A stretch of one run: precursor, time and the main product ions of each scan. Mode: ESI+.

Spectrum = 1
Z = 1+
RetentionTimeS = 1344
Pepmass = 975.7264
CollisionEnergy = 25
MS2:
[975.7216]=1000
[291.2287]=324
[303.2267]=212
[305.2463]=198
[849.2675]=165
[898.4236]=162
[390.0951]=156
[414.0939]=154
[535.5760]=151
[921.3121]=146
[832.9664]=145
[174.1763]=136
[396.8720]=136
[404.2170]=131
[245.8325]=125
[876.4877]=123
END

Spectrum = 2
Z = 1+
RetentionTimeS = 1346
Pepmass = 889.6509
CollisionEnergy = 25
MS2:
[889.6495]=1000
[698.4297]=16
[808.6170]=15
[645.1403]=15
[436.0489]=14
[848.5504]=14
[255.8251]=14
END

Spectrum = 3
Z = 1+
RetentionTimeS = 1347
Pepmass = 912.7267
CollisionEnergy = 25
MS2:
[397.3834]=1000
[453.2797]=680
[336.8046]=624
[874.9003]=562
[282.2457]=552
[506.0457]=521
[449.2817]=520
[153.9601]=517
[295.8434]=484
[550.4388]=478
[371.0380]=462
[848.1520]=461
[529.8588]=454
END

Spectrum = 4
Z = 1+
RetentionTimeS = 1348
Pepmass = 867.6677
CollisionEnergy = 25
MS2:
[397.3820]=1000
[867.6575]=463
[849.6631]=280
[172.2150]=228
[731.0284]=228
[162.9877]=214
[821.2133]=189
END

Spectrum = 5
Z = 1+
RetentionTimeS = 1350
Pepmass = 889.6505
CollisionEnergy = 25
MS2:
[889.6498]=1000
[152.9858]=19
[572.1382]=18
[483.5482]=18
[415.8071]=17
[105.1394]=17
[297.9620]=16
END

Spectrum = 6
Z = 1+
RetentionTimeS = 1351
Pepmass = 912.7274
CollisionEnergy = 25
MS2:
[397.3812]=1000
[771.7370]=784
[321.1512]=719
[883.9072]=641
[744.8660]=636
[755.0070]=615
[656.3326]=599
[738.7843]=575
[198.9644]=563
[520.4188]=555
[131.9411]=548
[272.1623]=514
[482.9382]=511
[162.7995]=506
[104.8716]=500
[242.9918]=469
END

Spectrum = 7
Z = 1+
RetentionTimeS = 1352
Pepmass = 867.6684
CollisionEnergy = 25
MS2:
[397.3828]=1000
[867.6721]=379
[300.7387]=364
[674.0951]=304
[317.1388]=293
[589.1511]=290
[831.5930]=280
[238.0211]=263
[262.2881]=258
[505.1374]=255
[294.1835]=242
[288.0141]=240
[223.1348]=232
[425.3784]=218
END

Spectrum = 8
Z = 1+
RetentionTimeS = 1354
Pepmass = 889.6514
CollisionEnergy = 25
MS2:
[889.6495]=1000
[160.0676]=38
[280.1907]=33
[659.2963]=32
[105.8641]=32
[485.2071]=31
[318.1653]=31
[258.2309]=30
[134.9579]=29
[175.2277]=28
[600.0060]=28
[118.1021]=26
[166.9491]=24
END

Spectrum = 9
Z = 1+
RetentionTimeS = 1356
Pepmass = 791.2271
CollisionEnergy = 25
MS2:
[791.2212]=1000
[121.0277]=848
[213.0531]=513
[789.6182]=490
[789.2087]=211
[697.1776]=174
[562.3539]=131
[738.5826]=128
[176.8964]=125
[544.5793]=120
[367.7336]=119
[106.9797]=109
[274.8657]=100
[141.0295]=97
END

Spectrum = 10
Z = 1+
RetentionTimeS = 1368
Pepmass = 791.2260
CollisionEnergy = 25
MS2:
[791.2247]=1000
[121.0277]=732
[213.0533]=606
[789.2145]=246
[789.6170]=201
[697.1796]=175
[723.7753]=127
[718.0173]=110
[402.4341]=109
[612.3608]=105
[153.0085]=101
[493.2295]=99
[252.7917]=95
[700.5480]=94
[387.7990]=93
END

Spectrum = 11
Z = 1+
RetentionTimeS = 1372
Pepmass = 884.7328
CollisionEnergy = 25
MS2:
[121.0273]=1000
[213.0538]=904
[823.8680]=282
[555.0945]=278
[235.1549]=246
[440.9704]=244
[136.0952]=227
[299.9060]=220
END

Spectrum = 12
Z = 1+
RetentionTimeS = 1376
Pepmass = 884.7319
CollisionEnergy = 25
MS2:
[121.0278]=1000
[213.0542]=780
[572.7883]=312
[871.8745]=309
[111.9683]=309
[733.9763]=306
[841.2360]=290
[800.1093]=278
[290.8590]=272
[204.0378]=271
[782.0816]=265
[698.7317]=263
[162.1491]=249
[287.1060]=249
[119.1606]=241
[671.7412]=223
END

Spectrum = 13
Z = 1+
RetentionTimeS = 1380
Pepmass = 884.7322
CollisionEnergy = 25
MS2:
[121.0275]=1000
[213.0527]=990
[397.3821]=602
[468.3346]=508
[483.3409]=395
[111.9559]=378
[156.9232]=370
[311.7971]=340
[150.1823]=329
[126.0556]=324
[207.9633]=302
[653.8925]=292
[239.8472]=291
END

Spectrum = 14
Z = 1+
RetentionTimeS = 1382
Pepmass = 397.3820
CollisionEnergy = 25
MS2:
[397.3823]=1000
[147.1180]=111
[248.1197]=66
[323.0716]=65
[173.8372]=64
[293.0834]=61
[385.7028]=57
[229.9376]=55
[187.9723]=53
[234.1072]=50
END

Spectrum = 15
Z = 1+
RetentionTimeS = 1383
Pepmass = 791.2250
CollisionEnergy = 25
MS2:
[791.2243]=1000
[121.0278]=854
[213.0542]=656
[789.2120]=285
[697.1826]=166
[789.6198]=139
[243.0597]=116
[496.7180]=114
[648.6917]=114
[135.0453]=110
[402.0877]=109
[252.2530]=107
[245.2565]=104
[113.1143]=99
[143.0917]=99
[157.0696]=96
[123.8724]=96
[147.9895]=94
END

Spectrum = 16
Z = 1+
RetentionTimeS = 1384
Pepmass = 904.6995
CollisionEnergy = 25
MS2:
[904.6957]=1000
[336.6718]=21
[403.1672]=21
[157.8782]=21
[237.7332]=20
[228.0145]=20
[726.8541]=20
[305.2038]=19
[238.1108]=18
[132.1541]=18
[385.3482]=18
END

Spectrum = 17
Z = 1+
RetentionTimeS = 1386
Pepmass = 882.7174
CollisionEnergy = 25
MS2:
[213.0529]=1000
[880.7043]=993
[131.9531]=568
[440.6721]=520
[370.8972]=505
[276.8687]=500
[572.9535]=470
[725.0461]=469
[389.2450]=457
[843.0861]=454
[414.3928]=448
[223.7939]=441
[724.8544]=432
[568.6532]=393
END

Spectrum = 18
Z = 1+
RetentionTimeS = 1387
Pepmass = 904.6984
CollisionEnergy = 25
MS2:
[904.6949]=1000
[498.7059]=23
[700.6307]=21
[532.3579]=20
[205.7921]=19
[823.2474]=19
[503.1567]=19
[101.9495]=18
[888.8654]=18
[599.8545]=17
[867.6104]=16
[300.2846]=15
END

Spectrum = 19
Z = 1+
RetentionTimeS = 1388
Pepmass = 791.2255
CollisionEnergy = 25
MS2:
[791.2232]=1000
[121.0278]=832
[213.0541]=440
[789.2011]=273
[789.6211]=134
[268.2513]=103
[537.3851]=101
[666.1681]=99
[141.9755]=95
[570.2205]=94
[204.8736]=92
[233.9770]=90
[474.4484]=83
[138.8185]=77
END

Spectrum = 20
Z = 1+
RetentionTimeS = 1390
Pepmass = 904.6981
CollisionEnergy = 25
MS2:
[904.6960]=1000
[704.3904]=33
[554.9808]=27
[309.2675]=26
[681.6271]=26
[703.7822]=25
[538.8932]=25
[433.1913]=25
[357.7578]=24
[164.9496]=24
[458.2185]=23
[871.7247]=23
[103.1247]=23
[341.8382]=21
[661.0031]=21
END

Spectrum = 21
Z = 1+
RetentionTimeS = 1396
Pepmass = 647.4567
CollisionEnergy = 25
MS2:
[647.4565]=1000
[441.2901]=62
[347.1760]=40
[591.3943]=18
[442.2927]=10
[147.1164]=8
[385.2323]=6
[291.1125]=6
END

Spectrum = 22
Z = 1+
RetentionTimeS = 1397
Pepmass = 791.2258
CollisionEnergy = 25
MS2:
[121.0276]=1000
[791.2215]=947
[213.0538]=500
[789.2083]=193
[697.1830]=145
[499.2013]=111
[687.2121]=98
[472.4149]=95
[401.2115]=91
[192.0725]=86
[322.9095]=85
[192.0833]=83
[131.0656]=82
END

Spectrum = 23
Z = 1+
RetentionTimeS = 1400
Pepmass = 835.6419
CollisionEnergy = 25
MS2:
[835.6387]=1000
[647.4681]=360
[597.0982]=90
[438.8104]=88
[267.7202]=85
[206.1804]=82
[318.2415]=79
[611.9329]=75
[170.9750]=74
[188.9891]=73
[183.1254]=65
END

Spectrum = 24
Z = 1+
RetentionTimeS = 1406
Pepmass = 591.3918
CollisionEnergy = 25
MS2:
[591.3951]=1000
[535.3185]=31
[392.4111]=28
[448.2709]=27
[349.8796]=26
[587.1123]=24
[269.8542]=23
END

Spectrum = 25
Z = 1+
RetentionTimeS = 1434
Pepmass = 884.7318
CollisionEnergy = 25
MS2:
[121.0279]=1000
[213.0541]=673
[470.3434]=416
[126.0544]=270
[397.3802]=229
[142.1700]=222
[789.5380]=205
[197.9619]=196
[245.9474]=189
[369.0373]=186
[201.1367]=185
[243.2719]=180
[507.9263]=180
[527.7459]=171
[182.9711]=170
[111.9341]=169
[113.9380]=168
[383.2792]=162
END

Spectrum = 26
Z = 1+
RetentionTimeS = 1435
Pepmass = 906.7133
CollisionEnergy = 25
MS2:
[906.7122]=1000
[100.8574]=23
[904.7025]=17
[647.4844]=10
[594.9922]=8
[435.8362]=8
[144.0796]=7
[511.0732]=7
[332.0514]=7
[459.4948]=7
[196.1478]=7
[344.1713]=6
END

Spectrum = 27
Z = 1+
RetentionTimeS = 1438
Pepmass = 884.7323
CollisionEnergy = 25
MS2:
[121.0278]=1000
[213.0542]=837
[470.3453]=590
[697.1751]=358
[397.3793]=279
[789.1752]=261
[500.0406]=251
[613.6352]=227
[324.9355]=225
[195.0762]=221
[586.8541]=220
[128.9068]=219
[274.0585]=190
END

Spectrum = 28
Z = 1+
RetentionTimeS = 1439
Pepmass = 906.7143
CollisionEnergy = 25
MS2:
[906.7122]=1000
[100.8573]=27
[904.7001]=10
[663.7122]=9
[839.6541]=9
[662.8323]=9
[220.8131]=9
[236.8497]=8
[777.1568]=8
[116.0991]=8
[665.0801]=8
[548.9096]=8
[870.9212]=8
[165.1282]=7
[864.6189]=7
[424.0816]=7
[178.9022]=7
[136.0452]=6
END

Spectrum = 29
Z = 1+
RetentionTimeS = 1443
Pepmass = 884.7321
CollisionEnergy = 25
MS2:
[121.0277]=1000
[213.0534]=607
[697.1785]=382
[214.0585]=294
[566.5661]=270
[762.6122]=206
[150.0535]=205
[623.8005]=198
[109.8990]=196
[385.9574]=193
[786.9792]=193
[574.1423]=192
[114.8851]=184
[147.8699]=181
END

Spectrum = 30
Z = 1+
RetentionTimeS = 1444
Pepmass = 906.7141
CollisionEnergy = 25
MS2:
[906.7122]=1000
[100.8575]=26
[403.7524]=22
[205.9078]=21
[604.8553]=18
[375.3740]=18
[514.9873]=18
[551.5117]=17
[263.0831]=17
[492.0506]=16
[477.3257]=16
[113.9019]=16
[550.6260]=16
[550.6019]=15
[575.0255]=15
[238.8824]=15
END

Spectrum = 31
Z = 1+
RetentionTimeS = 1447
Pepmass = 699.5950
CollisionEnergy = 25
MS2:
[121.0281]=1000
[699.5941]=945
[697.1857]=454
[105.0001]=368
[429.3055]=262
[147.0477]=173
[588.1599]=163
[310.9064]=148
[105.0119]=141
[602.9443]=128
[520.7081]=125
[328.3385]=117
[212.2514]=116
[442.7296]=108
END

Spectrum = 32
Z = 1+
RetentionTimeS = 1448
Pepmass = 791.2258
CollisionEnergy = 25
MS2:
[791.2234]=1000
[121.0276]=855
[213.0538]=472
[789.2104]=253
[697.1807]=190
[201.2139]=104
[277.2911]=87
[412.3387]=79
[608.9385]=79
[189.0553]=78
[541.9868]=77
[437.4008]=77
[355.4068]=76
[380.2724]=75
[417.6902]=74
[491.8289]=73
[354.2622]=70
END

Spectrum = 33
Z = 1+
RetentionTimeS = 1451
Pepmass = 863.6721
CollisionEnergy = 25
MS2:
[863.6691]=1000
[843.6248]=20
[430.1130]=19
[429.7172]=18
[647.4749]=18
[604.9155]=17
[172.9686]=17
[431.9218]=16
[250.2420]=16
[609.6896]=15
[156.0500]=15
[234.2251]=15
END

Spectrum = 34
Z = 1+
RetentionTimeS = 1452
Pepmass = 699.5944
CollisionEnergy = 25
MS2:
[121.0281]=1000
[699.5959]=431
[697.1885]=319
[105.0004]=203
[485.8628]=118
[510.6638]=108
[545.3425]=104
[264.8923]=99
[280.1770]=97
[512.7935]=97
[600.2959]=95
[244.8512]=92
[486.8439]=91
[135.0603]=88
[167.8658]=85
[399.8943]=83
END

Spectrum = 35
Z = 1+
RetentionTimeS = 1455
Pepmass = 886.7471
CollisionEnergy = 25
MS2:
[884.2482]=1000
[213.0535]=680
[121.0276]=528
[470.3430]=432
[390.3551]=402
[554.9377]=390
[309.3165]=325
[502.3965]=302
[117.9278]=295
END

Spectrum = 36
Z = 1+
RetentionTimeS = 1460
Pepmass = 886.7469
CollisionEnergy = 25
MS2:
[121.0278]=1000
[884.2593]=799
[213.0533]=765
[594.1720]=422
[327.8868]=361
[221.2019]=346
[179.0793]=330
[155.9280]=323
[172.1048]=309
[107.0344]=308
[334.7194]=307
[811.2690]=306
[541.6420]=304
[102.9714]=292
[637.8962]=289
[358.3429]=286
[123.9704]=262
[847.5043]=262
END

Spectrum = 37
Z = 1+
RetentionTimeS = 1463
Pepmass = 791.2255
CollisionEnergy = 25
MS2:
[791.2236]=1000
[121.0278]=801
[213.0540]=492
[789.2101]=322
[697.1757]=138
[773.2396]=88
[434.7777]=77
[280.1265]=74
[704.2598]=72
[153.8335]=67
[365.1052]=66
[570.4032]=65
[330.0877]=62
END

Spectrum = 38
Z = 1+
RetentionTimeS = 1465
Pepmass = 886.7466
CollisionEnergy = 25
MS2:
[884.2462]=1000
[121.0280]=506
[213.0548]=417
[107.9182]=392
[358.9053]=328
[251.2027]=325
[844.5694]=323
[274.0429]=321
[621.4898]=304
[249.2657]=296
END

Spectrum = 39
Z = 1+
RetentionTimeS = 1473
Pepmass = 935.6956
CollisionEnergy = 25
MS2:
[291.2312]=1000
[627.4594]=372
[263.1998]=367
[935.6938]=270
[655.4906]=186
[347.2570]=146
[319.2256]=54
END

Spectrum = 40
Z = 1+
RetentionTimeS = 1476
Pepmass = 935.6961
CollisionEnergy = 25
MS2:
[291.2309]=1000
[263.1996]=365
[627.4584]=347
[935.6929]=291
[655.4901]=171
[347.2568]=155
[319.2247]=63
[165.1266]=33
END

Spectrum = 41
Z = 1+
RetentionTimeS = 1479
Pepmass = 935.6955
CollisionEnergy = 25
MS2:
[291.2308]=1000
[627.4589]=369
[263.1994]=356
[935.6917]=275
[655.4887]=189
[347.2569]=120
[319.2263]=49
END

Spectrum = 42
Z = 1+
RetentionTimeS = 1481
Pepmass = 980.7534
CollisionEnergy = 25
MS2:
[291.2306]=1000
[935.6943]=635
[627.4576]=452
[263.2022]=299
[655.4836]=237
[256.9318]=170
[175.1108]=153
[370.7337]=153
[182.8508]=149
[968.2112]=143
[199.2182]=141
[285.7809]=133
[606.2103]=132
[171.8910]=116
END

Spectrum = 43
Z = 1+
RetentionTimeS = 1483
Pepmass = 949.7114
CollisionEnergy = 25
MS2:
[949.7091]=1000
[291.2310]=992
[277.2153]=453
[305.2464]=424
[641.4744]=304
[263.1996]=210
[347.2570]=116
[627.4595]=91
[655.4908]=86
[669.5084]=78
[361.2724]=45
[333.2412]=41
[165.1264]=31
END

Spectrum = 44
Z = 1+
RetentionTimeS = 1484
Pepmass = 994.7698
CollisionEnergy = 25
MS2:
[539.0900]=1000
[192.8453]=938
[433.3855]=909
[635.9082]=885
[907.2330]=873
[146.9210]=775
[830.2211]=760
[323.8068]=743
END

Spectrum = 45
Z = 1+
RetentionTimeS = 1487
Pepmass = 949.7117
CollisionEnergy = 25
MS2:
[291.2312]=1000
[949.7095]=744
[277.2156]=581
[641.4752]=301
[305.2465]=295
[347.2572]=135
[263.1998]=128
[655.4905]=114
[333.2421]=73
[669.5070]=43
[627.4595]=42
[165.1268]=31
END

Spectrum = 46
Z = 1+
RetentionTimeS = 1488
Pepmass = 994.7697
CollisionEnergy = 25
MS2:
[363.2299]=1000
[481.0504]=949
[912.3408]=895
[572.7322]=854
[745.5359]=839
[392.0935]=827
[214.9439]=754
END

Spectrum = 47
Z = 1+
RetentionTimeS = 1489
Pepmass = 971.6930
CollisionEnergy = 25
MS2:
[971.6915]=1000
[663.4570]=75
[107.9656]=52
[677.4742]=39
[664.4569]=22
[108.0766]=16
[969.9119]=12
[691.4755]=12
[372.7547]=11
[419.7286]=10
[102.8581]=10
[182.8174]=10
[231.7485]=9
[458.9017]=9
[713.6278]=9
[288.1312]=9
[662.1823]=9
[213.1333]=9
END

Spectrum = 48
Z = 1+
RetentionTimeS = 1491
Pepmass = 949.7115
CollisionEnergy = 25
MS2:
[291.2311]=1000
[949.7097]=965
[277.2155]=582
[641.4748]=327
[305.2464]=212
[347.2570]=132
[655.4904]=125
[263.1999]=99
[333.2416]=69
[669.5060]=43
[627.4617]=31
END

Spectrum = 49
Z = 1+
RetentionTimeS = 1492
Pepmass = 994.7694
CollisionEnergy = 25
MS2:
[311.9964]=1000
[536.1506]=995
[393.7872]=976
[917.8739]=966
[153.1487]=945
[800.6281]=929
[932.7718]=929
[524.7563]=893
[600.1174]=893
[610.5846]=875
[362.7761]=853
[185.1649]=792
[824.1121]=791
[115.8836]=765
END

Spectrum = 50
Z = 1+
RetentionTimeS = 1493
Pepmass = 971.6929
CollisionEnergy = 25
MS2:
[971.6906]=1000
[663.4574]=72
[107.9657]=40
[677.4738]=29
[664.4665]=22
[108.0762]=16
[117.1396]=16
[154.8237]=15
[106.0674]=14
[106.0985]=14
[277.2107]=14
[328.7868]=13
END

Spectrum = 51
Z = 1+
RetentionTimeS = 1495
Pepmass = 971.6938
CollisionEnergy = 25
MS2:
[971.6913]=1000
[663.4574]=71
[107.9657]=46
[263.8887]=25
[348.2653]=25
[933.9625]=22
[520.2637]=20
[869.0539]=20
[129.9593]=20
[119.8877]=20
[855.8530]=19
[291.6974]=18
[325.9207]=18
END

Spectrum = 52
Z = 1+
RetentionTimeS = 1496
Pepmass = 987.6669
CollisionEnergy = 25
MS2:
[985.7078]=1000
[987.6633]=665
[409.0948]=60
[885.6340]=58
[157.0747]=56
[371.0809]=55
[862.4764]=51
[257.9973]=50
[211.8590]=49
[240.8772]=46
[242.8461]=45
END

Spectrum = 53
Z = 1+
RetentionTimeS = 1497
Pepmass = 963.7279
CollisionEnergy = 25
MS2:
[963.7260]=1000
[305.2466]=705
[277.2155]=379
[291.2310]=332
[641.4742]=122
[655.4893]=94
[669.5071]=93
[361.2721]=71
[107.0806]=51
[347.2558]=39
[333.2427]=39
[263.1996]=33
[961.7115]=25
END

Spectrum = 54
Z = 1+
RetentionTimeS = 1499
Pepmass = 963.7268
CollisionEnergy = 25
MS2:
[963.7252]=1000
[305.2465]=725
[277.2154]=481
[291.2309]=367
[655.4896]=124
[641.4745]=116
[669.5059]=94
[361.2724]=66
[333.2413]=50
[107.0805]=47
[347.2565]=36
[263.1990]=35
[289.2131]=25
[961.7068]=24
END

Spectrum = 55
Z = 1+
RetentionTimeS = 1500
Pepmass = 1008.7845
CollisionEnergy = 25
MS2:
[961.7080]=1000
[305.2470]=641
[121.0462]=627
[512.3710]=581
[651.9149]=556
[741.3431]=539
[558.0269]=533
[410.2802]=513
[650.7694]=508
[639.0187]=490
[609.5573]=481
[707.7748]=459
END

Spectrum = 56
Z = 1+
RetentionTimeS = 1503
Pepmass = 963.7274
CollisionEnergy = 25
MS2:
[963.7264]=1000
[305.2468]=701
[277.2157]=506
[291.2312]=402
[655.4905]=135
[641.4750]=128
[669.5065]=113
[361.2733]=61
[107.0805]=51
[347.2569]=48
[333.2419]=46
[289.2147]=24
[961.7070]=23
[263.1997]=22
END

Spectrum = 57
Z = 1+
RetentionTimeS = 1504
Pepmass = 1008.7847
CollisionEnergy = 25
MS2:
[961.7021]=1000
[291.2302]=870
[336.3084]=841
[583.0593]=731
[962.7286]=727
[430.7033]=719
[289.2147]=679
[197.9651]=643
[762.7946]=639
[262.3234]=636
[312.2979]=572
[128.1057]=529
[221.9900]=526
[904.4491]=496
[183.9439]=484
[276.0477]=482
END

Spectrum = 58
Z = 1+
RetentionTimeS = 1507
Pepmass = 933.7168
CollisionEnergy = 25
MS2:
[291.2310]=1000
[625.4803]=519
[933.7134]=319
[347.2569]=211
[655.4894]=164
[165.1269]=41
[329.2458]=35
END

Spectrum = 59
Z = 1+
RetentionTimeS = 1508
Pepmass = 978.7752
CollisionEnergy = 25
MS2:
[291.2308]=1000
[933.7134]=688
[305.2463]=658
[625.4818]=491
[655.4906]=261
[277.2156]=233
[347.2579]=201
[976.7250]=118
[306.2487]=101
[213.0525]=86
[683.5221]=55
[109.0988]=45
[684.8962]=45
[698.2514]=45
[334.1100]=44
[258.8765]=42
[204.9781]=41
[909.5751]=38
END

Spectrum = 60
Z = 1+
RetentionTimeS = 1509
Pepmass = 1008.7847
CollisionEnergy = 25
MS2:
[576.9153]=1000
[607.8791]=979
[188.9881]=924
[521.6310]=898
[495.5805]=858
[729.1318]=855
[314.2651]=848
[100.9181]=838
[723.2486]=831
[994.4274]=826
[148.9404]=814
[434.8673]=805
[792.9465]=778
[214.8928]=774
[796.2678]=731
[859.2126]=720
[134.8723]=702
END

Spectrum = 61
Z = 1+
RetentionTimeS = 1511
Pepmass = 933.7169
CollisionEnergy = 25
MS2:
[291.2310]=1000
[625.4800]=478
[933.7136]=353
[347.2566]=224
[655.4895]=173
[329.2466]=37
END

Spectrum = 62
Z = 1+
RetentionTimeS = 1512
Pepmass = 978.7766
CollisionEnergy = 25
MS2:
[305.2462]=1000
[277.2152]=381
[655.4902]=182
[306.2499]=148
[291.2306]=95
[361.2723]=88
[683.5205]=82
[625.4813]=70
[933.7121]=62
[656.4930]=52
[278.2192]=47
[976.7372]=39
[333.2411]=35
END

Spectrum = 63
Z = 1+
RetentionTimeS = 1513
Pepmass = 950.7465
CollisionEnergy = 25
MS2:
[291.2306]=1000
[277.2156]=465
[305.2448]=209
[641.4724]=178
[292.2350]=151
[347.2585]=138
[655.4841]=125
[947.7354]=110
[278.2196]=100
[642.4668]=81
[948.7620]=68
[217.1428]=66
[235.1665]=63
[381.7647]=50
END

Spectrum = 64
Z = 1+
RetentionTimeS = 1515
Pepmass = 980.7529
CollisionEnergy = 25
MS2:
[978.7433]=1000
[305.2466]=925
[306.2498]=476
[277.2153]=365
[291.2311]=298
[278.2189]=196
[625.4816]=162
[656.4932]=162
[933.7125]=159
[655.4896]=137
[934.7173]=119
[980.7485]=101
[684.5220]=69
[361.2727]=56
[347.2579]=51
[292.2349]=45
[362.2758]=44
[626.4822]=43
END

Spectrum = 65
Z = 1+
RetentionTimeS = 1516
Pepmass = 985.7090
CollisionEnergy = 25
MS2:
[985.7086]=1000
[677.4723]=134
[291.2308]=22
[655.4909]=15
[347.2571]=14
[331.2233]=12
END

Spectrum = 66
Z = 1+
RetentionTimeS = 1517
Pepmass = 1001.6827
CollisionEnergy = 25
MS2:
[1001.6812]=1000
[999.7241]=47
END

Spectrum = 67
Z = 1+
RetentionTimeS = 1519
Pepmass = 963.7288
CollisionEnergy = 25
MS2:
[291.2311]=1000
[655.4904]=358
[963.7255]=177
[347.2570]=174
END

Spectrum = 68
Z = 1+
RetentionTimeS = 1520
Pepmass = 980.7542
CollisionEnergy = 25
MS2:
[978.7432]=1000
[305.2464]=894
[306.2498]=492
[277.2153]=324
[291.2325]=193
[278.2187]=167
[656.4933]=148
[655.4918]=90
[307.2541]=69
[684.5220]=67
[361.2751]=65
[980.7575]=64
[292.2350]=48
END

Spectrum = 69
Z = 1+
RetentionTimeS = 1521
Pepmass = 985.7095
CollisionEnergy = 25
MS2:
[985.7089]=1000
[677.4724]=131
[291.2305]=18
[655.4896]=15
[347.2570]=14
[331.2231]=12
END

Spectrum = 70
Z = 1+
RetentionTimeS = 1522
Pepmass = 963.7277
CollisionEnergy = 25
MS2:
[291.2310]=1000
[655.4903]=391
[963.7252]=219
[347.2569]=177
END

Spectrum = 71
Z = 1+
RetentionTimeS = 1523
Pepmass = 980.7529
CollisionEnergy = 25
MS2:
[978.7440]=1000
[305.2468]=905
[291.2308]=515
[306.2504]=469
[292.2346]=265
[277.2156]=213
[656.4965]=137
[670.5100]=125
[278.2186]=88
[655.4927]=83
[980.7480]=72
[347.2568]=65
[361.2729]=59
[669.5081]=57
[307.2527]=47
[657.5016]=44
[362.2749]=35
[933.7098]=30
END

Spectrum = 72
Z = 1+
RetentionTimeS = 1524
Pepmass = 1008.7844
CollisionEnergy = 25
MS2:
[291.2301]=1000
[655.4978]=505
[663.3930]=320
[318.8118]=299
[396.7863]=280
[130.9323]=249
[439.4417]=247
[309.0454]=241
[111.1360]=233
[292.1359]=229
[126.0355]=212
[126.0292]=193
END

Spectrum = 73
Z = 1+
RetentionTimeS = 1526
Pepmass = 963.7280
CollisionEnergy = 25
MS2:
[291.2312]=1000
[655.4907]=386
[963.7260]=219
[347.2573]=171
END

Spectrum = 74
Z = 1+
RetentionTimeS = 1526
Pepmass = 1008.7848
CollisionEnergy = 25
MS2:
[291.2362]=1000
[655.4873]=117
[963.7156]=107
[347.1604]=88
[206.0882]=84
[502.8725]=82
[575.0525]=82
[249.8247]=80
[212.0370]=75
[864.8491]=75
[161.8654]=75
[283.3356]=73
[456.7545]=72
[478.1986]=69
END

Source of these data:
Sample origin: Hevea collina
Instrument: Thermo LTQ XL
Method: positive mode, reversed phase C18
Material: latex
This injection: chromatography: Reversed phase; CERI L-column3 C18 Metal-Free column (100 x 2mm, 2µm); species: H. collina; sample source: Latex
Title: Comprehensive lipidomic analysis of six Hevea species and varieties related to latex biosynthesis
